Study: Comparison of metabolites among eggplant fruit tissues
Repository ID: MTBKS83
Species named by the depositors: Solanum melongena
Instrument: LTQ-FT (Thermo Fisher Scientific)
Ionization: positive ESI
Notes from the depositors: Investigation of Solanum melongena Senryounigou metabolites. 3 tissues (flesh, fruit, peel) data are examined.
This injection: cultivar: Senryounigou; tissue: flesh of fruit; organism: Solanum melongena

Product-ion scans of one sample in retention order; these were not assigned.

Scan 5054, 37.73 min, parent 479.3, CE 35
[338.3,21%]
[337.3,100%]

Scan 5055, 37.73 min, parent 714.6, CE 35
[696.4,100%]
[534.4,17%]
[516.5,4%]

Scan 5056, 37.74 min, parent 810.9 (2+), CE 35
[1222.7,13%]
[1221.6,17%]
[1165.6,21%]
[1164.6,29%]
[1066.5,8%]
[1065.5,15%]
[994.5,8%]
[794.0,8%]
[793.2,13%]
[788.6,13%]
[787.9,21%]
[737.1,99%]
[736.4,100%]
[722.6,22%]
[680.6,53%]
[679.8,62%]
[667.0,8%]
[666.1,32%]

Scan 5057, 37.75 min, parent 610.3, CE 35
[578.4,7%]
[577.3,22%]
[450.3,4%]
[449.3,22%]
[448.3,92%]
[436.2,13%]
[399.4,4%]
[398.3,25%]
[397.3,100%]
[396.4,7%]
[395.3,4%]
[368.3,11%]
[366.4,5%]
[365.3,11%]
[236.2,9%]
[195.2,15%]

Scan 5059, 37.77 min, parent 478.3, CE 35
[338.3,13%]
[337.4,100%]

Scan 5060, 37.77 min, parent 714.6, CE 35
[696.4,100%]
[534.5,15%]

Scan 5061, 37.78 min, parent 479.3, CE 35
[338.4,20%]
[337.4,100%]

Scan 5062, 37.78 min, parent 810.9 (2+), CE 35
[1222.6,9%]
[1221.6,10%]
[1166.7,5%]
[1165.6,12%]
[1164.6,22%]
[1066.7,4%]
[1065.5,9%]
[793.6,8%]
[788.2,23%]
[737.6,24%]
[736.7,100%]
[727.6,6%]
[723.5,5%]
[722.6,14%]
[681.1,13%]
[680.1,65%]
[666.1,19%]

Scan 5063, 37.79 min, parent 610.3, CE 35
[578.3,7%]
[577.3,22%]
[450.3,4%]
[449.3,22%]
[448.3,89%]
[436.3,11%]
[398.3,24%]
[397.2,100%]
[368.2,9%]
[365.3,9%]
[236.3,6%]
[195.2,15%]

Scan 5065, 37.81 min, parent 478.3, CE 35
[338.3,20%]
[337.3,100%]

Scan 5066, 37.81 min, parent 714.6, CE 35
[696.4,100%]
[534.4,15%]

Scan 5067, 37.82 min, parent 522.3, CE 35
[504.2,9%]
[338.3,13%]
[337.4,100%]

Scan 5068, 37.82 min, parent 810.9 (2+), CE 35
[1222.7,6%]
[1221.6,7%]
[1165.6,10%]
[1164.6,19%]
[1066.6,5%]
[1065.5,8%]
[994.5,4%]
[793.8,6%]
[789.0,5%]
[788.1,17%]
[737.6,19%]
[736.6,100%]
[727.8,6%]
[722.7,13%]
[681.1,14%]
[680.1,59%]
[667.0,4%]
[666.1,17%]

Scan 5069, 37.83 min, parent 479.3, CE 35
[338.3,23%]
[337.3,100%]

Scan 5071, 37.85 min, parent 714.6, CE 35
[696.4,100%]
[573.6,5%]
[534.5,15%]

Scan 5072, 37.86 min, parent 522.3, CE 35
[504.2,9%]
[338.3,12%]
[337.3,100%]

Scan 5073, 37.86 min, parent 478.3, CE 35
[338.3,20%]
[337.3,100%]

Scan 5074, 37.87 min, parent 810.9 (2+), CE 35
[1222.7,10%]
[1221.6,19%]
[1165.6,23%]
[1164.6,39%]
[1066.7,9%]
[1065.6,17%]
[793.5,20%]
[789.2,11%]
[788.1,25%]
[738.1,11%]
[737.1,100%]
[736.4,87%]
[728.1,8%]
[722.7,29%]
[681.0,25%]
[680.1,100%]
[667.0,8%]
[666.1,35%]

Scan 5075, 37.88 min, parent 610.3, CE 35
[578.4,9%]
[577.3,25%]
[449.3,24%]
[448.3,100%]
[436.3,13%]
[398.3,27%]
[397.3,92%]
[396.4,7%]
[395.3,5%]
[368.3,8%]
[366.4,6%]
[365.3,12%]
[236.3,9%]
[195.1,16%]

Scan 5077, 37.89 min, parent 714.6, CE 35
[696.4,100%]
[534.4,15%]

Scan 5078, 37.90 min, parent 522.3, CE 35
[504.2,8%]
[338.3,13%]
[337.3,100%]

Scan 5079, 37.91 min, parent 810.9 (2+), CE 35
[1222.6,12%]
[1221.6,14%]
[1165.6,15%]
[1164.7,29%]
[1066.5,6%]
[1065.6,12%]
[994.5,7%]
[793.3,12%]
[788.6,11%]
[787.8,9%]
[737.1,100%]
[736.4,90%]
[727.8,6%]
[722.7,25%]
[681.0,19%]
[680.1,89%]
[666.7,13%]
[665.9,20%]

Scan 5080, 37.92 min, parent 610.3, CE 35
[578.4,7%]
[577.3,26%]
[450.4,5%]
[449.3,23%]
[448.3,87%]
[436.1,11%]
[398.3,22%]
[397.3,100%]
[368.3,9%]
[365.3,10%]
[236.2,9%]
[195.2,14%]

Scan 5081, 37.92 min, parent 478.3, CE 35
[338.4,17%]
[337.4,100%]

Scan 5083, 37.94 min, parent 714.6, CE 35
[696.4,100%]
[534.5,18%]

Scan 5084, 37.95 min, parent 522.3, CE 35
[504.2,9%]
[338.5,12%]
[337.4,100%]

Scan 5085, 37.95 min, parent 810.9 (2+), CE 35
[1222.6,5%]
[1221.6,9%]
[1166.6,5%]
[1165.6,9%]
[1164.6,21%]
[1066.6,5%]
[1065.5,8%]
[793.2,11%]
[788.1,14%]
[737.4,19%]
[736.6,100%]
[727.9,7%]
[723.6,5%]
[722.7,15%]
[681.1,12%]
[680.1,51%]
[666.2,19%]

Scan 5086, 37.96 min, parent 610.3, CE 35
[578.4,7%]
[577.3,20%]
[449.3,23%]
[448.3,89%]
[436.2,11%]
[398.4,20%]
[397.3,100%]
[396.4,8%]
[368.3,10%]
[366.3,4%]
[365.2,12%]
[236.2,8%]
[195.2,15%]

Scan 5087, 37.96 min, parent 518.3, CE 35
[501.4,27%]
[500.4,100%]
[184.2,51%]

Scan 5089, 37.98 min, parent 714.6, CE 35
[696.4,100%]
[534.5,17%]

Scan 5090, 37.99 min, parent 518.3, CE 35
[501.4,21%]
[500.4,100%]
[184.2,42%]

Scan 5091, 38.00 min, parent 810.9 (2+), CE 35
[1222.7,6%]
[1221.6,8%]
[1165.6,13%]
[1164.7,16%]
[1065.6,11%]
[793.2,8%]
[789.2,7%]
[788.2,15%]
[737.6,26%]
[736.7,100%]
[735.9,6%]
[727.8,7%]
[723.2,9%]
[722.4,16%]
[680.6,37%]
[679.9,40%]
[667.0,6%]
[666.1,17%]

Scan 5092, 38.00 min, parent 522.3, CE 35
[504.3,8%]
[502.5,5%]
[338.4,15%]
[337.4,100%]

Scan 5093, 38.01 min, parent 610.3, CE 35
[578.4,8%]
[577.3,27%]
[449.3,28%]
[448.2,100%]
[436.2,14%]
[398.3,27%]
[397.3,91%]
[396.6,9%]
[368.2,12%]
[366.3,5%]
[365.2,12%]
[236.2,9%]
[195.2,17%]

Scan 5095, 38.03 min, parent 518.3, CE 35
[501.4,23%]
[500.4,100%]
[184.2,49%]

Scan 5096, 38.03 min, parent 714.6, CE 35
[696.4,100%]
[534.4,17%]

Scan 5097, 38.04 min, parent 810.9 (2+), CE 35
[1222.7,14%]
[1221.6,19%]
[1165.6,21%]
[1164.6,38%]
[1065.5,16%]
[994.5,8%]
[793.2,13%]
[788.6,14%]
[787.9,15%]
[738.1,8%]
[737.1,78%]
[736.5,100%]
[727.8,11%]
[722.7,26%]
[680.5,55%]
[679.9,63%]
[671.3,8%]
[666.1,27%]

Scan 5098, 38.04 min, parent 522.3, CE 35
[504.3,7%]
[502.4,11%]
[338.3,16%]
[337.3,100%]

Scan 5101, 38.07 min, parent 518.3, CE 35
[501.5,24%]
[500.4,100%]
[184.2,42%]

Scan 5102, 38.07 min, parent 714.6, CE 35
[696.4,100%]
[573.5,4%]
[534.3,15%]

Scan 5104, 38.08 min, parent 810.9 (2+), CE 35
[1222.7,5%]
[1221.7,10%]
[1166.7,5%]
[1165.6,11%]
[1164.7,24%]
[1065.5,8%]
[794.2,4%]
[793.2,8%]
[789.3,5%]
[788.1,15%]
[737.6,25%]
[736.6,100%]
[727.7,6%]
[723.0,9%]
[722.4,8%]
[681.1,10%]
[680.1,67%]
[666.1,19%]

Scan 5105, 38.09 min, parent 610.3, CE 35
[578.3,9%]
[577.3,22%]
[450.3,4%]
[449.3,23%]
[448.3,90%]
[436.2,13%]
[398.4,22%]
[397.3,100%]
[368.3,10%]
[366.4,4%]
[365.4,10%]
[236.2,7%]
[195.2,14%]

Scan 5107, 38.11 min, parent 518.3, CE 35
[501.5,30%]
[500.4,100%]
[184.1,48%]

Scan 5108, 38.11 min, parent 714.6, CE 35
[696.4,100%]
[573.5,4%]
[534.4,15%]

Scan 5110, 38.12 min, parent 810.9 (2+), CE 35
[1222.7,6%]
[1221.7,9%]
[1166.6,5%]
[1165.6,13%]
[1164.6,19%]
[1066.7,6%]
[1065.6,13%]
[793.6,7%]
[788.2,13%]
[737.5,17%]
[736.7,100%]
[727.9,7%]
[723.2,9%]
[722.5,9%]
[681.1,7%]
[680.2,59%]
[666.6,10%]
[665.9,15%]

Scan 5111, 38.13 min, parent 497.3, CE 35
[479.2,31%]
[461.4,23%]
[444.4,7%]
[443.3,27%]
[405.3,7%]
[377.3,7%]
[369.4,18%]
[363.4,7%]
[351.4,17%]
[336.3,23%]
[335.3,100%]
[333.2,10%]
[315.2,7%]
[303.5,9%]
[261.3,14%]
[243.4,10%]
[201.2,7%]
[159.2,8%]

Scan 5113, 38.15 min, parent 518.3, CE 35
[501.4,23%]
[500.4,100%]
[184.2,43%]

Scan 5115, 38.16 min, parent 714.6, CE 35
[696.4,100%]
[534.5,14%]

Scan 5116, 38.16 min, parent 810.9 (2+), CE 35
[1222.7,6%]
[1221.6,8%]
[1165.6,12%]
[1164.6,17%]
[1065.6,9%]
[994.5,4%]
[793.1,9%]
[788.6,10%]
[788.0,12%]
[738.1,6%]
[737.5,15%]
[736.7,100%]
[727.8,4%]
[723.2,11%]
[722.4,9%]
[680.5,31%]
[679.9,35%]
[666.1,20%]

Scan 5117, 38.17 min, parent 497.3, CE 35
[479.3,41%]
[461.4,18%]
[443.4,30%]
[377.3,9%]
[369.4,17%]
[351.3,16%]
[336.3,21%]
[335.3,100%]
[333.5,8%]
[327.4,8%]
[317.1,8%]
[315.4,8%]
[303.3,9%]
[301.3,6%]
[261.2,21%]
[243.3,13%]
[201.2,7%]
[173.2,8%]

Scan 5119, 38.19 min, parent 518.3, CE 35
[501.4,24%]
[500.4,100%]
[184.2,41%]

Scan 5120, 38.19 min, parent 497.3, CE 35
[479.2,36%]
[461.4,24%]
[443.4,26%]
[405.3,6%]
[387.4,8%]
[377.4,7%]
[369.3,14%]
[351.4,14%]
[336.4,20%]
[335.3,100%]
[333.3,6%]
[317.4,9%]
[303.3,11%]
[261.2,23%]
[243.3,10%]
[241.0,7%]
[173.3,9%]
[171.2,7%]

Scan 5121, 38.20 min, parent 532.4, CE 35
[515.3,5%]
[497.2,100%]
[353.2,98%]
[335.4,17%]
[261.3,16%]
[243.3,7%]

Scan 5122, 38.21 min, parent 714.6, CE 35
[696.4,100%]
[573.5,6%]
[534.4,16%]

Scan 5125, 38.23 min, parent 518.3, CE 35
[501.5,23%]
[500.4,100%]
[184.1,41%]

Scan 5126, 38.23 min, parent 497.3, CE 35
[479.3,29%]
[462.3,9%]
[461.3,25%]
[443.4,28%]
[377.3,11%]
[369.3,23%]
[351.3,20%]
[336.4,20%]
[335.3,100%]
[303.4,11%]
[301.3,7%]
[299.3,8%]
[277.3,7%]
[261.3,16%]
[259.3,7%]
[243.2,9%]
[183.0,7%]
[159.3,9%]

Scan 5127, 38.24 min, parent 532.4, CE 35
[515.3,7%]
[514.4,5%]
[497.3,99%]
[353.3,100%]
[335.4,17%]
[261.3,16%]
[243.3,5%]

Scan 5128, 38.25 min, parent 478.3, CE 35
[461.3,14%]
[460.2,100%]
[417.1,5%]
[338.3,18%]
[337.4,93%]
[263.3,5%]

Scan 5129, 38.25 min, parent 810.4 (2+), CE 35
[1222.7,6%]
[1221.6,12%]
[1166.6,7%]
[1165.6,9%]
[1164.6,21%]
[1066.5,6%]
[1065.6,9%]
[793.8,5%]
[788.9,6%]
[788.1,18%]
[737.7,22%]
[736.6,100%]
[728.7,4%]
[722.7,15%]
[681.1,13%]
[680.1,69%]
[666.6,14%]
[665.9,12%]

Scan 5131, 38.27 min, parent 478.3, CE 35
[461.2,14%]
[460.2,100%]
[417.2,5%]
[338.3,14%]
[337.4,91%]
[263.3,7%]

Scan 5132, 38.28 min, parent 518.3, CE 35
[501.5,27%]
[500.4,100%]
[184.2,48%]

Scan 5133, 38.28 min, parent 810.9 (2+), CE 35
[1222.7,4%]
[1221.7,5%]
[1165.5,12%]
[1164.6,15%]
[1065.5,5%]
[994.4,4%]
[793.4,5%]
[788.2,13%]
[737.7,20%]
[736.6,100%]
[727.7,6%]
[723.1,11%]
[722.4,7%]
[681.1,9%]
[680.1,63%]
[666.7,7%]
[665.9,11%]

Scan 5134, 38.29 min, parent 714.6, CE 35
[696.4,100%]
[573.4,5%]
[534.5,12%]

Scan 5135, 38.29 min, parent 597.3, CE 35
[579.2,28%]
[561.3,12%]
[337.3,100%]
[245.3,4%]

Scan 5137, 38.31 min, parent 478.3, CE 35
[461.3,14%]
[460.2,100%]
[338.4,15%]
[337.3,88%]
[263.3,4%]

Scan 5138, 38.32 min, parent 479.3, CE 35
[461.2,25%]
[460.2,100%]
[338.3,18%]
[337.3,76%]
[263.3,4%]

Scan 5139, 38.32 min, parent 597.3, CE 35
[579.1,24%]
[561.3,13%]
[337.4,100%]

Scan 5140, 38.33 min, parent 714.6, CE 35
[696.4,100%]
[601.6,4%]
[573.6,7%]
[534.4,17%]

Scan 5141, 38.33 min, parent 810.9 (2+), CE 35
[1221.6,10%]
[1165.6,23%]
[1164.6,25%]
[1065.6,12%]
[994.6,10%]
[793.2,9%]
[789.0,9%]
[788.1,22%]
[738.2,9%]
[737.1,100%]
[736.4,84%]
[727.6,11%]
[723.1,15%]
[722.4,16%]
[681.1,15%]
[680.1,87%]
[667.0,11%]
[666.1,29%]

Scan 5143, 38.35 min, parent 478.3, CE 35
[461.3,15%]
[460.2,100%]
[338.4,15%]
[337.3,80%]
[263.3,5%]

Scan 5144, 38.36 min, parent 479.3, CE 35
[461.3,20%]
[460.3,100%]
[417.2,6%]
[338.4,17%]
[337.4,82%]
[263.2,5%]

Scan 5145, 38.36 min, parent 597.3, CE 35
[579.0,20%]
[561.2,12%]
[337.3,100%]
[335.2,4%]

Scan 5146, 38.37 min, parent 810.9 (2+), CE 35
[1222.7,7%]
[1221.6,13%]
[1165.7,13%]
[1164.6,22%]
[1065.6,10%]
[994.5,6%]
[794.2,6%]
[793.2,8%]
[789.1,6%]
[788.1,20%]
[737.6,23%]
[736.6,100%]
[727.9,8%]
[723.1,15%]
[722.3,7%]
[680.6,31%]
[679.8,33%]
[666.1,20%]

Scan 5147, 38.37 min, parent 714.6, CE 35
[697.4,6%]
[696.3,100%]
[573.5,6%]
[534.4,20%]
[516.5,4%]
